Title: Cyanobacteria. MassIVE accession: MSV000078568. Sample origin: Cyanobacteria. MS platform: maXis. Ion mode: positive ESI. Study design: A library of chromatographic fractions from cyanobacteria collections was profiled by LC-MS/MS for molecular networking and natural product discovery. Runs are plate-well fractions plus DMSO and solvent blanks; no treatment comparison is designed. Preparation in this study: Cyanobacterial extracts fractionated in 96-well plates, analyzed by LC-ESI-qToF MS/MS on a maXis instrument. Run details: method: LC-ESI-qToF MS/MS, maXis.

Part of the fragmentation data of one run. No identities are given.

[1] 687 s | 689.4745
[
621.4689:1.000
686.5673:0.420
622.4764:0.353
643.4462:0.212
407.2799:0.208
491.3346:0.174
347.2515:0.172
687.4589:0.168
301.2151:0.166
263.1633:0.149
519.4094:0.146
198.0462:0.145
271.0772:0.143
225.0718:0.141
687.5898:0.137
646.4571:0.135
551.1996:0.127
687.5397:0.125
375.2530:0.123
365.2314:0.121
211.0557:0.117
396.2578:0.117
557.4761:0.115
685.4386:0.113
331.1952:0.111
361.2436:0.109
403.2664:0.109
424.2304:0.109
]

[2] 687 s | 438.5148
[
371.1620:1.000
435.4947:0.667
390.2179:0.556
436.3276:0.556
167.0307:0.485
395.3313:0.465
146.0831:0.455
354.1400:0.444
242.2759:0.424
436.9698:0.424
399.1892:0.404
99.0941:0.394
232.9685:0.394
177.1107:0.364
278.6930:0.364
300.9719:0.364
310.3445:0.364
366.1225:0.364
436.0261:0.242
]

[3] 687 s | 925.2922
[
226.9561:1.000
281.0548:0.936
355.0705:0.886
922.0084:0.728
371.1001:0.619
923.0203:0.569
359.0224:0.560
445.1258:0.490
285.0177:0.446
372.1097:0.431
301.0651:0.401
429.0783:0.391
341.0154:0.346
297.0838:0.337
357.0627:0.337
315.1927:0.332
447.9207:0.327
299.0563:0.302
925.2863:0.287
120.9947:0.277
357.0962:0.277
243.1433:0.272
343.0178:0.272
923.7595:0.272
180.1205:0.262
242.9324:0.262
313.1686:0.262
362.9266:0.262
]

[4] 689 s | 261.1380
[
259.1139:1.000
239.0261:0.459
185.1293:0.408
219.0011:0.388
258.9657:0.388
205.1146:0.367
225.8548:0.367
]

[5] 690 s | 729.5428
[
727.4621:1.000
331.1545:0.662
219.1005:0.548
261.1519:0.382
385.2352:0.351
179.0722:0.345
535.2624:0.317
263.1634:0.305
621.4836:0.286
698.4955:0.283
685.4346:0.280
332.1557:0.243
595.4435:0.225
248.1551:0.219
435.2422:0.215
220.1032:0.212
727.5446:0.212
383.2247:0.209
199.0756:0.197
166.1400:0.194
403.2495:0.194
202.9889:0.185
304.2799:0.178
535.2922:0.178
727.7778:0.175
320.8622:0.172
699.4707:0.169
444.3246:0.166
]

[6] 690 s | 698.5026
[
695.4681:1.000
226.9500:0.975
696.4683:0.794
396.2253:0.719
459.2082:0.662
311.2950:0.563
430.9101:0.531
694.6631:0.475
397.2261:0.406
273.2050:0.388
498.8980:0.356
501.4074:0.356
309.2738:0.350
696.6516:0.350
283.1006:0.344
201.0858:0.338
566.8963:0.331
167.1519:0.325
282.1815:0.325
542.8670:0.325
148.1150:0.319
272.2029:0.319
389.2197:0.319
479.3680:0.319
634.8686:0.319
242.0870:0.312
404.2344:0.312
696.0053:0.312
]

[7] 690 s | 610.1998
[
355.0686:1.000
267.0008:0.498
221.0859:0.456
285.0098:0.370
356.0709:0.354
268.0019:0.336
357.0667:0.308
283.2641:0.271
400.9931:0.250
147.0650:0.243
281.0552:0.236
402.9955:0.201
345.9809:0.197
300.0632:0.185
149.0466:0.181
282.0534:0.181
608.5991:0.181
336.9420:0.176
577.1214:0.176
301.0581:0.171
222.0894:0.164
606.4547:0.155
607.3979:0.141
167.0593:0.139
371.1155:0.137
344.9724:0.132
303.0253:0.127
358.0585:0.123
]

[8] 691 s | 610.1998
[
355.0702:1.000
356.0735:0.350
357.0698:0.326
281.0540:0.301
221.0848:0.271
285.0109:0.240
266.9967:0.218
299.0617:0.217
239.0946:0.191
400.9889:0.167
147.0678:0.132
372.1035:0.128
344.9773:0.122
222.0840:0.118
418.9931:0.117
240.0992:0.112
287.0096:0.105
577.1320:0.098
167.0506:0.089
268.9886:0.089
268.0038:0.085
300.0639:0.084
594.1573:0.084
607.4935:0.080
241.0932:0.078
282.0481:0.076
255.2299:0.071
283.2625:0.068
]

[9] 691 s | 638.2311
[
362.9231:1.000
430.9146:0.459
635.4448:0.378
636.1177:0.378
283.2629:0.361
357.1338:0.352
294.9308:0.313
273.2169:0.309
636.4120:0.309
339.1104:0.288
635.6111:0.283
636.6779:0.266
284.1763:0.262
569.3211:0.253
498.8864:0.232
243.1371:0.219
284.2669:0.219
339.1360:0.219
127.0739:0.210
379.1833:0.206
567.2891:0.206
636.5086:0.206
122.0961:0.202
200.1049:0.202
218.1155:0.202
508.3800:0.202
635.9771:0.202
127.0336:0.197
]

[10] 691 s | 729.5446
[
727.4591:1.000
219.1004:0.399
331.1528:0.325
179.0702:0.288
698.4857:0.242
247.1321:0.237
403.2408:0.200
226.9544:0.185
199.0769:0.177
297.1866:0.170
217.0854:0.168
698.9734:0.166
727.6134:0.159
727.5681:0.155
476.2491:0.150
681.4948:0.150
727.9979:0.150
684.5143:0.144
641.4595:0.142
287.1666:0.137
200.0796:0.133
233.1179:0.133
648.5005:0.133
320.8584:0.129
400.2318:0.129
623.4814:0.126
683.5189:0.126
202.0910:0.124
]

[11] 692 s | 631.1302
[
362.9321:1.000
430.9128:0.931
158.9651:0.914
226.9508:0.672
629.3548:0.578
376.2400:0.561
223.0823:0.526
498.8984:0.526
628.7710:0.474
196.1391:0.457
312.3197:0.457
567.3109:0.457
294.9674:0.448
317.2435:0.448
503.8267:0.440
263.1591:0.431
130.1577:0.405
331.2531:0.405
359.0262:0.405
363.9229:0.405
405.3130:0.405
594.8066:0.405
362.4078:0.397
628.8992:0.397
247.1356:0.388
358.9960:0.388
627.5394:0.388
336.2395:0.379
]

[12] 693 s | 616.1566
[
207.0998:1.000
613.1761:0.342
614.1849:0.320
357.0705:0.270
613.3419:0.246
358.0683:0.227
291.1948:0.213
359.0718:0.206
356.0728:0.162
147.0645:0.138
292.1974:0.134
283.0540:0.132
275.2001:0.129
614.3431:0.126
149.0952:0.125
613.4395:0.115
150.0429:0.111
584.8776:0.109
235.1308:0.104
293.2029:0.099
304.2756:0.094
208.1023:0.091
377.1007:0.091
223.0812:0.089
281.0522:0.087
169.1218:0.085
286.9999:0.085
181.0823:0.082
]

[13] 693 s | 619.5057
[
207.0996:1.000
617.1387:0.270
291.1934:0.264
616.1454:0.241
304.2749:0.227
519.3687:0.168
208.1023:0.164
292.2009:0.142
617.4566:0.136
293.2121:0.108
447.3768:0.080
321.2778:0.074
149.0941:0.068
520.3762:0.067
195.1055:0.062
617.4239:0.055
264.2082:0.053
227.1989:0.051
265.9633:0.051
448.3851:0.046
573.4860:0.044
351.2762:0.037
236.1417:0.036
338.2649:0.035
217.0738:0.034
99.0486:0.032
226.2494:0.032
300.0677:0.032
]

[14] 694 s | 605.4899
[
355.0704:1.000
285.0059:0.681
221.0826:0.431
299.0616:0.431
239.0982:0.386
469.9327:0.349
603.4568:0.319
267.0013:0.289
540.5235:0.286
149.0478:0.255
415.0367:0.249
418.9913:0.246
281.0569:0.240
593.1482:0.240
207.0291:0.237
603.3993:0.207
351.6922:0.204
475.3208:0.204
339.0007:0.179
489.0815:0.173
545.4215:0.173
577.1271:0.170
225.9233:0.167
407.3197:0.167
315.1540:0.164
448.5148:0.164
531.4135:0.164
129.9857:0.158
]

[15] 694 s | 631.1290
[
362.9257:1.000
629.4712:0.652
226.9512:0.441
357.1305:0.422
158.9625:0.368
627.5867:0.343
430.9113:0.338
628.4140:0.309
598.8867:0.299
282.2848:0.289
300.2987:0.279
347.2776:0.279
608.0647:0.270
595.4253:0.265
629.3386:0.265
629.4007:0.265
339.1304:0.255
528.8621:0.255
149.0970:0.250
459.3655:0.245
498.8964:0.245
97.0139:0.240
243.9413:0.230
335.3441:0.230
195.1187:0.226
248.1447:0.226
319.2499:0.226
556.4857:0.226
]

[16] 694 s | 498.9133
[
226.9522:1.000
158.9604:0.241
496.5485:0.196
496.3280:0.189
135.0051:0.170
456.3285:0.155
497.3219:0.142
457.1238:0.118
234.0387:0.101
412.8632:0.101
226.8452:0.094
362.9332:0.094
495.5660:0.089
441.3224:0.087
457.3267:0.085
295.9603:0.083
459.9584:0.083
172.1265:0.082
184.1073:0.082
257.0290:0.080
333.1073:0.080
429.3185:0.080
430.9318:0.080
324.1204:0.078
495.8140:0.078
496.3946:0.078
193.1590:0.076
456.1286:0.076
]

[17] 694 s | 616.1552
[
207.1000:1.000
356.0709:0.448
614.1820:0.428
613.1771:0.417
447.3801:0.415
357.0686:0.309
149.0933:0.280
291.1936:0.249
358.0688:0.247
304.2723:0.231
283.0542:0.211
613.3438:0.206
226.9536:0.202
614.3337:0.195
299.0614:0.191
267.9972:0.179
580.1061:0.175
221.0861:0.170
328.9570:0.170
355.0738:0.155
359.0674:0.152
612.1915:0.152
191.1486:0.148
287.0021:0.130
301.0565:0.130
134.0936:0.128
202.1477:0.128
303.0687:0.126
]

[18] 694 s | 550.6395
[
493.5539:1.000
481.2574:0.714
299.3445:0.643
282.3139:0.616
484.2977:0.473
324.2100:0.455
287.1523:0.437
548.4569:0.437
234.1361:0.429
283.3220:0.429
350.2684:0.429
303.2674:0.420
486.2830:0.420
481.2160:0.411
548.5112:0.393
391.2012:0.384
425.2146:0.384
464.5093:0.384
466.2389:0.384
482.2609:0.384
487.3276:0.384
548.3265:0.384
548.5455:0.384
282.9470:0.375
296.3382:0.375
243.9351:0.366
253.1842:0.366
254.2857:0.366
]

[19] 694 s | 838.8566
[
226.9499:1.000
702.8647:0.236
158.9629:0.202
566.8866:0.195
498.8972:0.159
362.9226:0.136
453.2164:0.134
836.6478:0.132
298.9213:0.130
430.9029:0.130
288.7186:0.127
352.2744:0.127
430.9193:0.127
509.2509:0.123
835.6129:0.123
288.1747:0.121
517.2491:0.119
289.1413:0.117
457.1952:0.115
207.0965:0.110
481.2160:0.106
309.1227:0.104
501.4648:0.104
246.1243:0.102
249.1476:0.102
279.1051:0.102
281.2029:0.102
413.2682:0.102
]

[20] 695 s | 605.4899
[
355.0715:1.000
603.4598:0.417
221.0842:0.290
489.0645:0.242
281.0527:0.169
266.9983:0.158
226.9555:0.139
371.0987:0.137
147.0652:0.109
207.0317:0.100
265.9651:0.095
400.9846:0.094
149.0466:0.092
285.0092:0.088
577.1265:0.088
344.9794:0.087
470.3246:0.086
539.5343:0.084
299.0687:0.081
603.3670:0.076
239.0990:0.073
221.1170:0.071
363.3568:0.069
404.9516:0.068
520.5865:0.068
601.4614:0.068
347.2628:0.067
362.9331:0.067
]

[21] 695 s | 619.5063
[
207.0994:1.000
617.1350:0.480
390.2603:0.408
616.1577:0.311
293.2065:0.278
149.0957:0.275
292.2016:0.262
573.4838:0.227
235.1292:0.214
208.1032:0.201
304.2720:0.198
574.4850:0.190
291.1940:0.185
616.1293:0.159
448.3867:0.141
617.4676:0.141
372.2694:0.139
447.3842:0.119
321.2716:0.114
520.3699:0.114
519.3812:0.108
173.1251:0.106
401.9454:0.104
158.9647:0.103
206.1985:0.103
616.6259:0.103
163.0795:0.101
556.4859:0.101
]

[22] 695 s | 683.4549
[
226.9569:1.000
524.9395:0.984
460.1719:0.918
648.5905:0.885
681.5660:0.885
368.2080:0.869
311.2897:0.852
662.8409:0.836
681.4005:0.836
278.1215:0.820
166.0886:0.804
176.0758:0.804
191.9995:0.804
247.0866:0.804
447.3528:0.787
680.4603:0.787
295.1669:0.771
515.2531:0.771
230.1110:0.721
468.2042:0.721
681.4729:0.721
225.1585:0.705
330.0979:0.705
333.1510:0.705
350.2238:0.705
359.3067:0.705
436.2759:0.705
571.4766:0.705
]

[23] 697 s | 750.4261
[
709.3752:1.000
710.3752:0.975
711.3721:0.630
712.3732:0.178
226.9510:0.109
713.3881:0.106
747.5253:0.096
319.2266:0.094
748.7250:0.085
748.6907:0.071
499.3032:0.068
694.3326:0.068
195.1064:0.067
202.9902:0.067
397.1985:0.063
205.1202:0.061
375.2400:0.061
205.0503:0.057
271.1280:0.057
343.1429:0.057
409.2235:0.057
447.9012:0.057
158.9622:0.056
357.1956:0.056
428.2381:0.056
522.2638:0.056
684.4207:0.056
381.1438:0.055
]

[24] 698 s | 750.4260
[
709.3748:1.000
710.3799:0.595
711.3741:0.579
712.3862:0.339
713.3875:0.105
695.3596:0.087
226.9505:0.083
693.3335:0.081
243.9476:0.076
387.1993:0.074
447.8960:0.063
712.5519:0.060
747.5413:0.059
710.4781:0.058
653.3096:0.056
747.6694:0.056
441.3007:0.054
333.0807:0.053
237.1610:0.050
142.0848:0.049
352.8922:0.049
144.0766:0.048
202.1464:0.047
276.9405:0.047
553.3703:0.047
125.0294:0.046
251.1638:0.046
203.1376:0.045
]

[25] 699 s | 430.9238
[
226.9517:1.000
429.3159:0.200
429.3799:0.159
363.2583:0.128
311.3096:0.125
158.9626:0.093
390.3718:0.086
172.1202:0.080
294.9457:0.076
360.3095:0.076
391.3754:0.075
156.9939:0.073
137.0862:0.072
165.0939:0.068
173.0880:0.064
189.0908:0.064
149.0243:0.063
218.1151:0.063
185.1151:0.062
228.9711:0.061
228.9500:0.060
295.0157:0.060
227.9625:0.056
295.9493:0.055
428.3109:0.053
76.9928:0.052
243.0653:0.052
412.4218:0.052
]

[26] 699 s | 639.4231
[
569.3028:1.000
138.0336:0.863
637.4354:0.835
158.9643:0.817
636.4769:0.789
283.2569:0.716
247.1485:0.661
226.9515:0.605
111.1165:0.541
445.2964:0.541
596.8909:0.504
149.0627:0.486
217.1056:0.486
179.1176:0.477
227.9667:0.477
357.1745:0.477
385.2422:0.477
616.7181:0.477
147.0656:0.459
217.0851:0.459
301.1812:0.450
122.0933:0.440
126.0933:0.440
636.3574:0.440
637.8689:0.440
155.1151:0.431
324.3346:0.422
327.2972:0.422
]

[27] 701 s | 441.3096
[
438.4987:1.000
439.5175:0.757
438.2363:0.507
217.9274:0.393
275.1241:0.364
315.1600:0.357
345.1340:0.357
402.3478:0.357
372.1653:0.343
353.2381:0.336
304.9636:0.329
358.1344:0.329
439.3515:0.321
305.1026:0.314
439.2357:0.314
189.0227:0.307
272.7599:0.300
371.0340:0.300
235.0866:0.293
177.1053:0.286
404.3735:0.286
107.0814:0.279
373.0101:0.279
438.3471:0.271
313.1720:0.264
357.1466:0.264
400.2675:0.257
371.1564:0.236
]

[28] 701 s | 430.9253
[
226.9516:1.000
149.0240:0.311
429.3176:0.295
158.9602:0.262
311.2921:0.249
415.2575:0.167
363.1640:0.123
111.1166:0.121
312.3041:0.121
429.2213:0.115
206.9646:0.112
316.6565:0.110
231.1258:0.106
393.2220:0.106
428.2682:0.104
127.0402:0.097
130.0786:0.093
413.2428:0.093
415.2917:0.090
294.9297:0.086
429.2684:0.084
331.2541:0.081
109.0647:0.079
363.2421:0.077
362.9243:0.064
]

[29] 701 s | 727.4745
[
685.4321:1.000
219.1002:0.486
686.4326:0.446
725.5279:0.411
403.2482:0.399
725.4373:0.394
385.2284:0.387
246.1366:0.359
551.4469:0.339
218.0978:0.307
320.8547:0.303
441.2135:0.295
158.9642:0.279
725.4851:0.263
226.9561:0.243
475.3680:0.243
627.3120:0.243
220.1149:0.239
297.1819:0.239
355.2525:0.239
401.2208:0.235
679.4611:0.235
419.2254:0.231
181.0855:0.227
687.4370:0.227
180.0798:0.223
290.1703:0.219
301.1333:0.219
]

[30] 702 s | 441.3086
[
439.5038:1.000
438.5088:0.671
371.1715:0.599
438.2397:0.497
439.3044:0.359
277.1085:0.305
275.1646:0.299
118.1214:0.293
107.0838:0.275
377.1010:0.275
370.0854:0.269
199.1666:0.263
289.1386:0.263
299.1524:0.263
309.0989:0.246
439.7700:0.246
301.1653:0.239
362.3381:0.239
390.1993:0.239
399.2306:0.239
109.1067:0.234
167.0672:0.228
371.2188:0.228
377.1919:0.228
439.2543:0.228
316.1762:0.222
355.2837:0.222
372.1699:0.222
]

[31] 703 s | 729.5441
[
727.4618:1.000
685.4318:0.366
728.0209:0.262
179.0713:0.258
180.0756:0.214
226.9505:0.214
727.8198:0.212
729.5411:0.206
252.8841:0.195
332.1663:0.182
385.2365:0.182
333.1662:0.167
149.1338:0.160
331.1557:0.160
727.3778:0.156
727.7836:0.156
399.2253:0.147
233.1133:0.145
221.1144:0.136
536.2782:0.136
146.0715:0.132
291.1246:0.130
137.0705:0.128
686.4365:0.128
264.1414:0.125
270.9763:0.121
277.0886:0.121
159.0704:0.117
]

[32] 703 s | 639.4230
[
390.2630:1.000
636.4932:0.786
193.1649:0.686
569.3226:0.635
637.5153:0.591
257.1132:0.509
150.1347:0.497
331.1845:0.478
635.4572:0.415
311.3005:0.396
283.2674:0.371
161.0234:0.358
585.1603:0.352
222.1332:0.346
595.4690:0.340
371.2153:0.333
233.1167:0.327
263.1572:0.327
346.2736:0.327
301.2136:0.321
310.3242:0.314
352.8019:0.308
624.5616:0.308
636.9462:0.308
637.3442:0.308
158.9675:0.302
441.2063:0.296
570.3016:0.296
]

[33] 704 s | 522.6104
[
271.3294:1.000
270.3170:0.791
519.3981:0.780
319.2238:0.736
223.2043:0.725
251.2346:0.703
492.5341:0.670
483.3448:0.626
226.2672:0.593
226.9438:0.582
455.3234:0.582
389.8699:0.571
464.5262:0.571
333.2051:0.560
520.4816:0.560
226.9521:0.549
240.2761:0.549
304.1652:0.549
133.0818:0.538
204.1040:0.538
293.1875:0.538
519.4968:0.538
184.8990:0.527
419.2419:0.527
310.2357:0.516
129.9856:0.505
256.3085:0.505
125.1348:0.494
]

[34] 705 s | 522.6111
[
520.3907:1.000
254.2741:0.988
270.3174:0.988
271.3215:0.775
455.3107:0.738
155.1450:0.725
309.9590:0.713
268.3164:0.688
110.0372:0.675
194.1222:0.675
492.5454:0.663
320.8651:0.625
485.2741:0.613
155.1103:0.600
455.2716:0.600
282.1776:0.575
338.2500:0.575
388.8514:0.575
319.2284:0.563
373.2293:0.563
493.5305:0.563
480.5133:0.550
504.3286:0.538
338.8650:0.525
176.1166:0.500
177.1080:0.500
211.1151:0.500
474.4360:0.500
]

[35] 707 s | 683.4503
[
226.9498:1.000
681.4244:0.552
371.2108:0.522
681.4741:0.507
359.2049:0.500
362.9117:0.500
343.1857:0.485
243.9569:0.441
147.1190:0.427
396.1868:0.427
405.1385:0.419
611.3365:0.412
680.4775:0.412
613.2416:0.404
325.2640:0.397
469.4793:0.397
547.9587:0.397
681.3198:0.397
319.2287:0.382
389.2403:0.382
648.6531:0.382
247.1335:0.368
648.6149:0.368
627.5370:0.353
319.2038:0.346
660.9420:0.346
461.2224:0.338
637.4736:0.338
]

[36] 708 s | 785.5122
[
507.1929:1.000
302.1187:0.653
443.2338:0.242
508.1981:0.221
303.1197:0.167
509.1896:0.159
288.0984:0.155
444.2328:0.137
498.9041:0.124
445.2459:0.122
226.9493:0.112
583.8933:0.112
122.0983:0.111
702.8749:0.105
510.2198:0.101
243.9419:0.092
783.7791:0.087
265.9633:0.082
373.2349:0.082
783.5421:0.079
302.1693:0.078
362.9349:0.078
783.8234:0.076
300.1738:0.075
139.1155:0.074
660.8941:0.074
341.2563:0.072
368.2833:0.072
]

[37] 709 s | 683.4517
[
681.4723:1.000
381.1316:0.650
648.6036:0.650
523.0253:0.534
521.5840:0.524
211.0656:0.495
149.0942:0.485
345.2406:0.485
236.9077:0.476
289.1440:0.476
316.1711:0.476
244.1235:0.466
249.1479:0.466
366.9444:0.466
135.0821:0.456
226.9524:0.456
263.1724:0.456
271.0209:0.456
343.1368:0.456
475.9877:0.456
390.8815:0.446
403.1297:0.446
645.4782:0.446
270.3074:0.437
295.2139:0.437
330.2155:0.437
447.9095:0.437
663.4332:0.437
]

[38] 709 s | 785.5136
[
507.1921:1.000
302.1190:0.503
508.1974:0.312
509.1935:0.260
583.8706:0.199
226.9522:0.173
288.1021:0.135
244.1640:0.114
303.1230:0.111
443.2368:0.092
304.1130:0.088
781.6320:0.084
783.5438:0.082
442.2222:0.078
122.0947:0.071
783.6274:0.064
447.8972:0.062
479.2060:0.062
409.1798:0.060
441.2161:0.059
535.2530:0.058
366.1104:0.058
381.2403:0.058
305.1751:0.056
515.8981:0.053
781.5168:0.053
362.2190:0.052
158.0826:0.051
]

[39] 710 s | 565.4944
[
362.9203:1.000
226.9487:0.835
430.9101:0.628
478.3936:0.449
563.4047:0.392
477.3918:0.363
209.1502:0.315
158.9685:0.287
210.1533:0.255
393.3270:0.242
563.3625:0.229
294.9341:0.223
562.3229:0.220
236.1336:0.213
505.4236:0.188
173.0749:0.182
191.1508:0.175
123.1131:0.169
243.8786:0.166
439.2675:0.162
562.3737:0.156
164.1255:0.153
379.3259:0.153
479.4090:0.153
499.4296:0.153
547.4678:0.153
282.3008:0.150
292.9588:0.150
]

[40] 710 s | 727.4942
[
629.3986:1.000
686.4423:1.000
725.5080:0.969
685.4384:0.874
219.0989:0.740
385.2357:0.567
687.4493:0.528
343.8042:0.520
386.2502:0.520
278.1978:0.504
526.9363:0.504
276.1245:0.481
357.1932:0.465
297.3130:0.457
723.5029:0.433
345.0041:0.425
655.3575:0.425
284.2294:0.410
310.2878:0.410
430.9139:0.410
555.4102:0.410
278.1347:0.402
331.1473:0.402
310.1056:0.394
213.1314:0.386
262.0698:0.386
279.1044:0.386
167.0685:0.370
]

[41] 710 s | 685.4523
[
683.4366:1.000
431.2754:0.309
682.4103:0.197
362.9218:0.194
683.6304:0.194
226.9485:0.189
681.5696:0.152
122.1108:0.149
261.1463:0.149
386.2307:0.147
265.9731:0.144
490.3394:0.144
365.2620:0.142
481.2192:0.137
649.5484:0.134
243.9420:0.132
329.2363:0.132
137.1165:0.127
289.1440:0.127
683.7028:0.127
432.3525:0.124
251.2058:0.122
263.1401:0.122
179.0670:0.119
252.2569:0.119
344.1326:0.119
582.3937:0.119
205.0910:0.117
]

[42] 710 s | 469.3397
[
467.3518:1.000
466.5471:0.901
266.9685:0.546
265.9596:0.539
172.1153:0.507
467.8385:0.474
467.5222:0.441
466.4948:0.427
467.2435:0.414
132.9943:0.401
331.1884:0.355
450.4496:0.309
293.8312:0.303
269.2455:0.296
466.3221:0.289
147.1210:0.283
189.0771:0.283
388.2272:0.270
158.9617:0.263
425.4022:0.263
467.5380:0.257
234.0503:0.237
407.3267:0.237
437.2475:0.237
131.0035:0.230
157.0986:0.230
421.1537:0.230
427.3864:0.230
]

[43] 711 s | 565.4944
[
362.9252:1.000
226.9538:0.825
430.9149:0.633
158.9625:0.475
294.9405:0.383
477.3920:0.197
478.3952:0.165
563.3972:0.165
435.3734:0.141
282.3152:0.138
307.2506:0.135
209.1492:0.122
562.8875:0.122
562.4145:0.111
562.3205:0.106
294.2575:0.099
379.3174:0.099
104.0114:0.098
492.5709:0.098
498.8963:0.095
562.5800:0.091
466.6586:0.090
111.0514:0.088
281.7462:0.088
425.3816:0.088
529.8126:0.087
447.4019:0.085
505.3333:0.082
]

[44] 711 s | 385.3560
[
159.1197:1.000
367.3441:0.880
97.0657:0.840
383.3172:0.840
191.1343:0.800
164.1132:0.720
204.1461:0.720
383.2816:0.720
107.0874:0.707
119.0828:0.707
217.1641:0.680
95.0834:0.667
107.9703:0.640
148.0055:0.640
135.1203:0.613
157.0985:0.587
302.2419:0.587
383.2302:0.587
217.1929:0.546
109.0665:0.533
129.0638:0.533
283.2374:0.533
159.0545:0.520
224.1112:0.520
255.2230:0.520
303.3185:0.520
211.1465:0.507
258.2864:0.493
]

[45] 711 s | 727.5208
[
685.4377:1.000
686.4431:0.418
725.5676:0.328
725.5040:0.257
630.4439:0.206
387.2516:0.203
326.2828:0.199
724.7461:0.199
329.1965:0.183
292.1421:0.174
418.9477:0.170
466.8134:0.167
179.0695:0.164
226.9524:0.164
397.2118:0.164
698.4881:0.164
143.0878:0.161
150.1284:0.161
554.3696:0.161
619.4034:0.161
165.0130:0.158
724.5414:0.158
725.6251:0.158
245.1321:0.154
252.8765:0.154
271.2370:0.154
289.1168:0.154
371.2105:0.154
]

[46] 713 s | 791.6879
[
407.3304:1.000
408.3315:0.312
425.3386:0.264
426.3407:0.160
226.9483:0.057
158.9646:0.049
362.9251:0.048
712.4012:0.048
788.9047:0.046
427.3513:0.042
709.3773:0.041
409.3331:0.041
408.6617:0.036
386.8495:0.035
328.9195:0.035
454.1486:0.035
569.7797:0.035
363.9181:0.033
789.6023:0.033
787.6927:0.033
197.1498:0.032
352.1026:0.032
395.2289:0.032
452.3104:0.032
133.1002:0.031
250.0851:0.031
583.8747:0.031
657.3715:0.031
]

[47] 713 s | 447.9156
[
407.3295:1.000
425.3400:0.493
408.3304:0.196
226.9537:0.154
426.3476:0.149
409.3319:0.101
125.1326:0.061
417.0372:0.058
403.2824:0.053
444.2988:0.049
312.2857:0.047
150.0289:0.046
203.0992:0.045
362.9304:0.045
107.9685:0.044
386.2550:0.044
176.9572:0.040
298.9728:0.040
407.4561:0.040
446.3896:0.040
311.1371:0.039
158.9672:0.038
198.2155:0.038
243.9397:0.038
243.0937:0.037
400.2239:0.037
446.2745:0.037
401.2674:0.036
]

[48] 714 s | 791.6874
[
407.3288:1.000
408.3318:0.258
425.3401:0.223
426.3405:0.103
409.3370:0.063
427.3446:0.057
226.9515:0.055
789.6381:0.052
447.9026:0.044
709.3833:0.041
727.4480:0.039
515.8763:0.036
205.1257:0.030
408.3957:0.029
498.9064:0.029
522.9720:0.029
577.3649:0.028
750.4133:0.028
158.9570:0.028
353.2347:0.028
297.0702:0.027
211.1066:0.027
248.0851:0.027
626.8244:0.027
702.8992:0.027
407.2113:0.026
658.4840:0.026
711.4099:0.026
]

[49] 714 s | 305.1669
[
303.2351:1.000
173.0674:0.837
158.9270:0.782
212.2370:0.764
151.0956:0.746
303.1364:0.746
219.9883:0.655
160.1155:0.636
303.1832:0.636
]

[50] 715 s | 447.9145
[
407.3305:1.000
425.3412:0.347
408.3340:0.256
409.3336:0.184
226.9489:0.129
426.3441:0.107
243.9377:0.095
407.4225:0.076
158.9611:0.066
381.3036:0.065
444.4607:0.061
223.2520:0.060
382.2947:0.060
245.0425:0.054
337.1827:0.054
244.9273:0.053
149.0266:0.051
445.3279:0.046
391.3271:0.045
417.0210:0.045
175.9636:0.044
361.4366:0.044
427.3163:0.044
445.4696:0.044
446.2991:0.044
193.0788:0.043
242.9239:0.043
379.1060:0.043
]

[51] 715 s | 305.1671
[
286.1623:1.000
150.1314:0.981
212.2370:0.885
110.0604:0.846
294.0232:0.846
130.0040:0.712
299.7442:0.712
238.9462:0.692
303.1880:0.692
303.1336:0.577
]
